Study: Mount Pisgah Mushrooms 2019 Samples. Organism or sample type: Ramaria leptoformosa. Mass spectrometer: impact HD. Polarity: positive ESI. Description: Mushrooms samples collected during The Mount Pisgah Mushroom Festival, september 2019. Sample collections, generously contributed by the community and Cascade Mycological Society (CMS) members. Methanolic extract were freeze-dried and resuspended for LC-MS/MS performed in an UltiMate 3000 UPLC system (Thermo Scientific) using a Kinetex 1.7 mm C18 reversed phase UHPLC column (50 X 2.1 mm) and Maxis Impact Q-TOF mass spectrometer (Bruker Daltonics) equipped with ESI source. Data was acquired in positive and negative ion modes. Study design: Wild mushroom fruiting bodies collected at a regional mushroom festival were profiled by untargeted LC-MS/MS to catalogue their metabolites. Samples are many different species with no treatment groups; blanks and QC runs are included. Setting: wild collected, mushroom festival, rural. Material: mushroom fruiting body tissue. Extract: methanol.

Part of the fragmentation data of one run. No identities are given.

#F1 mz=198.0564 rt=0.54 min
(81.0041,68) (97.9960,120) (98.0308,72) (98.9471,124) (109.9980,281) (111.0276,112) (112.0120,114) (115.0307,68) (128.0098,401) (128.9850,88) (133.0500,90) (137.9972,216) (139.0258,500) (140.0136,93) (150.0331,96) (152.9864,170) (156.0072,296) (157.0081,88) (161.0463,82) (166.0283,1000) (167.0304,74) (179.0621,200)

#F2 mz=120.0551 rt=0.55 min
(65.0079,51) (77.0072,379) (78.0130,49) (80.0179,22) (91.0252,419) (92.0303,37) (93.0406,39) (95.0204,195) (96.0223,23) (102.0180,102) (103.0268,1000) (104.0299,136) (105.0171,275) (105.0424,29) (118.0378,83) (120.0546,152)

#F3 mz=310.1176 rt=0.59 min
(87.0022,123) (91.0253,139) (103.0245,158) (105.0437,126) (120.0547,1000) (127.0137,185) (130.0412,170) (131.0247,223) (132.0565,726) (143.0351,148) (144.0549,190) (161.0463,155) (166.0640,372) (192.0421,210) (198.0720,128) (228.0831,123) (244.1384,288) (246.0984,266) (264.1099,333) (265.1133,173) (292.1078,355) (310.1206,199)

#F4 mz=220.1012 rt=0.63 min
(67.0220,54) (69.9972,120) (72.9971,50) (85.0350,153) (86.0657,104) (90.0260,301) (95.0203,240) (96.0512,103) (97.9950,535) (103.0466,75) (110.0440,43) (112.0484,58) (113.0333,81) (116.0090,49) (124.0503,1000) (142.0625,300) (156.0800,49) (166.0644,52) (184.0771,196) (185.0805,52) (202.0889,211) (202.1239,46)

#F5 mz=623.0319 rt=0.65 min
(289.9311,62) (331.9427,69) (351.9513,44) (393.9632,156) (413.9711,88) (415.9654,109) (455.9826,120) (475.9914,180) (477.9848,289) (540.0034,746) (541.0070,76) (558.0152,239) (623.0320,1000)

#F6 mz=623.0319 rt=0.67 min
(289.9292,50) (331.9440,79) (351.9509,57) (373.9568,37) (393.9641,160) (413.9709,100) (415.9669,89) (455.9831,134) (475.9907,163) (477.9853,304) (540.0035,783) (541.0070,81) (558.0143,261) (623.0325,1000)

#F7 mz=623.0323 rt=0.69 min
(289.9318,42) (331.9448,64) (333.9396,40) (351.9511,61) (393.9624,173) (413.9709,97) (415.9655,94) (455.9828,140) (457.9794,44) (475.9890,185) (477.9857,292) (540.0029,807) (541.0057,80) (558.0154,274) (623.0317,1000)

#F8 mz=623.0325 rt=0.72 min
(289.9326,41) (331.9440,90) (351.9510,52) (393.9630,133) (395.9599,41) (413.9710,102) (415.9653,108) (455.9828,145) (457.9787,45) (475.9884,161) (477.9851,288) (540.0034,778) (541.0042,89) (558.0150,251) (623.0306,1000)

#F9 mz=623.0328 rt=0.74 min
(289.9312,59) (290.9160,36) (331.9440,95) (351.9503,68) (353.9466,38) (393.9635,166) (413.9695,122) (415.9676,119) (455.9822,136) (475.9890,145) (477.9851,316) (540.0036,760) (541.0089,68) (558.0154,265) (623.0323,1000)

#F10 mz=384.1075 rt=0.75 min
(136.0372,141) (162.0560,267) (188.0378,151) (189.0385,20) (192.0334,192) (206.0491,167) (234.0469,226) (235.0504,21) (252.0581,1000) (253.0605,125) (384.1052,26)

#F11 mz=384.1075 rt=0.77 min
(136.0379,197) (148.0387,30) (160.0415,24) (162.0555,252) (188.0355,81) (189.0412,26) (192.0321,120) (193.0355,23) (205.0491,33) (206.0490,84) (207.0513,27) (216.0353,45) (234.0464,148) (252.0575,1000) (253.0592,107)

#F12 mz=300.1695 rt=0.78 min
(70.0327,23) (97.0365,19) (98.0331,60) (110.0351,19) (116.0448,33) (117.0298,48) (139.0919,21) (145.0784,19) (166.0292,25) (167.0600,131) (181.0776,19) (182.9722,20) (185.0669,81) (186.0697,33) (197.0469,20) (221.0428,49) (225.1304,31) (236.1488,89) (237.1585,20) (264.1431,38) (282.1546,35) (300.1681,1000)

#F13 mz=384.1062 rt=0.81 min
(86.0660,52) (136.0504,154) (137.0018,133) (154.0283,90) (162.0566,227) (169.0491,52) (178.0304,54) (184.0521,54) (188.0368,156) (192.0351,157) (203.0643,54) (205.0531,64) (206.0496,89) (219.0370,54) (234.0448,99) (252.0578,1000) (253.0567,84) (263.0929,53) (267.0747,54) (301.1183,53) (325.1302,53) (382.1628,69)

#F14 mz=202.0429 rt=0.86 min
(81.0046,50) (84.9986,33) (98.9443,35) (105.0171,98) (119.0351,84) (125.0345,34) (129.0176,39) (146.0457,77) (147.0297,150) (148.0292,37) (156.0319,45) (159.0253,32) (160.0259,61) (168.0825,34) (173.0320,33) (174.0461,159) (202.0428,1000)

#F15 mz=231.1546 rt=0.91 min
(70.0357,110) (72.0492,578) (84.9299,68) (84.9999,43) (86.0669,1000) (87.0717,58) (91.0231,60) (112.0471,47) (112.9960,79) (116.0442,517) (117.0320,44) (125.0484,53) (127.0080,57) (160.9926,74) (172.0758,147) (200.9875,54)

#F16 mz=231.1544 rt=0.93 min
(70.0335,125) (72.0491,218) (84.0541,33) (86.0668,1000) (87.0701,56) (98.0321,24) (102.0295,23) (105.0454,26) (108.0182,27) (110.9489,23) (112.0488,43) (116.0453,307) (118.0609,48) (129.0763,24) (130.0547,23) (132.9989,36) (136.9697,23) (137.0366,45) (153.0013,23) (172.0767,42) (176.0629,23) (213.0912,41)

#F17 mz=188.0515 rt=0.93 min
(70.0329,25) (91.0249,111) (98.0325,146) (105.0455,21) (113.0448,46) (114.0203,24) (115.0277,296) (116.0347,39) (117.0309,156) (118.0390,1000) (119.0434,69) (126.0661,161) (132.9934,38) (141.0782,76) (142.0419,182) (143.0491,678) (144.0574,121) (146.0362,261) (147.0410,21) (155.0391,61) (169.0781,32) (170.0395,36)

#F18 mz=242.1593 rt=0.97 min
(70.0327,104) (72.0143,52) (84.9979,159) (95.0574,81) (97.0371,195) (98.0311,64) (109.0741,53) (116.0417,139) (136.0168,49) (140.0093,153) (151.1002,137) (152.1067,99) (161.0488,55) (167.0971,292) (167.1213,83) (177.1214,114) (178.1381,302) (183.0124,60) (195.1284,98) (197.0252,58) (214.0430,203) (242.1599,1000)

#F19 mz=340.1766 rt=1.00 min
(98.0313,51) (112.0108,44) (120.0537,100) (124.0130,61) (129.0778,47) (130.0610,37) (136.9992,1000) (138.0040,44) (152.0607,31) (165.1163,43) (179.0589,28) (187.1263,47) (194.0619,837) (195.0655,79) (204.1526,47) (209.0222,28) (245.9902,30) (278.1188,29) (283.1870,52) (289.1104,31) (308.1465,39) (340.1793,76)

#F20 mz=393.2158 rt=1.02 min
(108.0161,67) (128.0832,94) (144.0424,68) (147.0593,64) (164.0858,349) (172.0741,74) (194.0990,96) (196.1158,111) (198.0916,74) (212.1129,293) (216.1044,93) (230.1228,1000) (231.1279,62) (241.1366,66) (263.1628,198) (307.1539,311) (309.1707,771) (310.1733,180) (337.1644,109) (355.1774,193) (356.1665,73) (357.1955,198)

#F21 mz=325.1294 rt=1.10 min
(116.0401,55) (120.0401,91) (130.0399,129) (132.0562,1000) (133.0612,52) (144.0543,52) (151.0613,71) (178.0650,110) (191.0956,57) (192.0834,52) (193.1158,96) (219.0972,178) (222.0970,80) (230.0997,49) (245.0600,58) (248.1131,75) (261.1035,69) (264.1078,207) (265.1112,61) (279.1204,225) (280.1320,49)

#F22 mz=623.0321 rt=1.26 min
(269.9235,37) (289.9302,52) (291.9273,39) (331.9444,93) (351.9517,58) (353.9460,51) (373.9537,40) (393.9629,215) (395.9610,44) (413.9688,127) (415.9683,113) (455.9811,184) (457.9758,72) (475.9885,186) (477.9850,318) (540.0042,861) (541.0046,84) (558.0152,280) (623.0316,1000)

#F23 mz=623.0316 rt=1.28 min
(287.9365,37) (289.9313,57) (291.9271,40) (331.9435,100) (351.9516,70) (353.9471,42) (373.9561,47) (393.9644,187) (395.9586,36) (413.9700,120) (415.9661,127) (455.9832,159) (457.9785,46) (475.9888,196) (477.9858,304) (478.9754,45) (540.0040,857) (541.0064,77) (558.0165,245) (623.0314,1000)

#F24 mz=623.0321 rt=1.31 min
(289.9319,44) (290.9156,41) (331.9432,79) (351.9520,38) (353.9457,47) (373.9553,41) (393.9627,165) (413.9709,133) (415.9657,119) (455.9829,154) (457.9792,53) (475.9912,183) (477.9854,287) (540.0039,819) (541.0077,106) (558.0142,226) (623.0319,1000)

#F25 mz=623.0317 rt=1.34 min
(289.9326,53) (331.9450,85) (351.9510,57) (393.9636,147) (413.9709,91) (415.9665,104) (455.9824,132) (457.9800,51) (475.9891,169) (477.9852,299) (478.9848,38) (540.0038,779) (541.0063,75) (558.0156,234) (559.0172,40) (623.0322,1000)

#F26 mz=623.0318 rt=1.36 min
(269.9243,40) (289.9325,50) (311.9363,38) (331.9457,86) (351.9521,78) (393.9636,188) (395.9563,40) (413.9714,112) (415.9662,118) (455.9837,150) (457.9766,45) (475.9893,186) (477.9844,333) (540.0041,816) (541.0073,112) (558.0155,258) (623.0318,1000)

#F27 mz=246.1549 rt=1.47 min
(84.9289,46) (84.9987,1000) (107.0233,40) (144.0809,100) (154.0484,55) (156.9569,48) (187.0752,86) (188.0805,60) (246.1527,132)

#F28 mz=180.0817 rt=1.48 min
(77.0060,53) (91.0237,108) (93.0417,139) (103.0261,394) (108.0157,57) (113.9367,49) (120.0550,1000) (121.0407,101) (121.0583,132) (158.9465,56)

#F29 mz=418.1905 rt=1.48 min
(112.0827,39) (136.9990,326) (194.0630,1000) (195.0663,119) (208.0772,128) (265.1426,118) (282.1671,123) (283.1689,36) (355.1841,36) (418.1912,251)

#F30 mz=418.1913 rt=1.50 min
(112.0842,28) (136.9991,496) (138.0035,65) (193.0775,21) (194.0624,1000) (195.0645,110) (208.0773,77) (265.1430,83) (282.1701,154) (283.1715,26) (418.1891,248)
